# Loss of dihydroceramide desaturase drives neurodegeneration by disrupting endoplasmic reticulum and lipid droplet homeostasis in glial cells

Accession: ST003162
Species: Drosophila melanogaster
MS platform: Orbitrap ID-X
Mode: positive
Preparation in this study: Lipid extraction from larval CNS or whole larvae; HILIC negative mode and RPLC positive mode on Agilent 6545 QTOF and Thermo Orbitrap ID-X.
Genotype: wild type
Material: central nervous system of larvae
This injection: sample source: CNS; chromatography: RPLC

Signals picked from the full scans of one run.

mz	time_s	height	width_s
664.482	858	1.1e5	6
1055.460	858	7.4e4	6
964.474	858	3.3e4	6
1078.445	858	3.1e4	6
808.570	858	2.5e4	7
1231.424	859	2.5e4	5
1033.478	859	7.3e4	6
1077.442	859	4.8e4	6
1099.424	859	3.0e4	6
1253.406	859	2.4e4	5
494.566	860	3.2e4	12
922.638	860	2.8e4	6
636.516	861	5.3e4	6
806.573	862	3.3e4	7
635.512	863	1.4e5	6
700.491	863	4.4e4	6
936.476	863	3.6e4	6
804.476	863	9.4e4	6
958.458	863	5.9e4	7
980.440	863	5.5e4	6
1002.421	863	3.8e4	6
1024.403	863	3.0e4	4
847.617	864	2.5e4	5
805.570	864	7.0e4	7
766.557	865	3.9e4	6
710.491	867	2.9e4	20
1083.440	867	2.8e4	5
721.502	867	2.6e4	7
738.528	867	1.3e5	6
998.463	867	8.5e4	7
549.488	867	8.2e4	6
970.465	867	5.3e4	5
743.484	867	4.8e4	6
847.526	867	4.3e4	7
1174.426	867	3.6e4	8
1130.462	867	3.3e4	6
841.510	867	3.3e4	5
877.508	867	3.2e4	3
857.496	867	2.8e4	5
863.513	867	1.3e5	7
722.505	867	3.6e4	12
1196.408	867	2.6e4	5
976.481	868	1.4e5	7
956.506	868	2.7e4	8
858.677	868	2.7e4	7
846.523	868	7.4e4	7
843.658	868	4.8e4	7
992.448	868	4.0e4	7
1152.444	868	4.4e4	6
955.503	869	1.1e5	7
460.269	869	8.3e4	36
932.517	869	4.9e4	7
794.509	869	4.6e4	7
840.506	869	4.3e4	7
801.594	869	3.4e4	6
908.493	869	2.7e4	6
779.037	869	2.7e4	4
857.674	869	4.7e4	7
757.589	869	3.4e4	4
844.662	869	3.1e4	6
530.348	870	8.4e4	24
661.493	870	2.7e4	22
907.610	870	1.4e5	7
814.607	870	1.1e5	5
800.591	870	8.1e4	5
369.306	870	3.8e4	6
836.494	870	3.6e4	6
1444.036	870	3.2e4	5
876.531	870	3.1e4	24
948.653	870	3.0e4	7
512.504	871	5.0e4	16
472.436	871	2.9e4	22
886.437	871	7.6e4	10
1059.494	871	7.4e4	6
1081.476	871	6.5e4	7
864.455	871	5.0e4	6
899.498	871	4.1e4	7
908.613	871	3.9e4	6
1103.457	871	3.7e4	7
752.538	871	3.3e4	8
990.490	871	2.8e4	6
905.512	872	1.3e5	7
732.455	872	1.1e5	10
547.472	872	6.8e4	10
470.420	872	4.9e4	13
789.612	872	4.7e4	9
962.669	872	3.3e4	5
908.419	872	5.4e4	10
881.584	872	4.5e4	7
1186.781	872	4.0e4	6
788.479	872	3.9e4	59
775.596	873	4.2e4	9
645.476	873	5.1e4	7
930.401	873	4.0e4	10
817.433	874	3.3e4	9
502.316	874	3.3e4	11
760.463	874	2.8e4	114
471.340	874	2.9e4	6
810.557	874	2.5e4	24
547.822	876	3.7e4	6
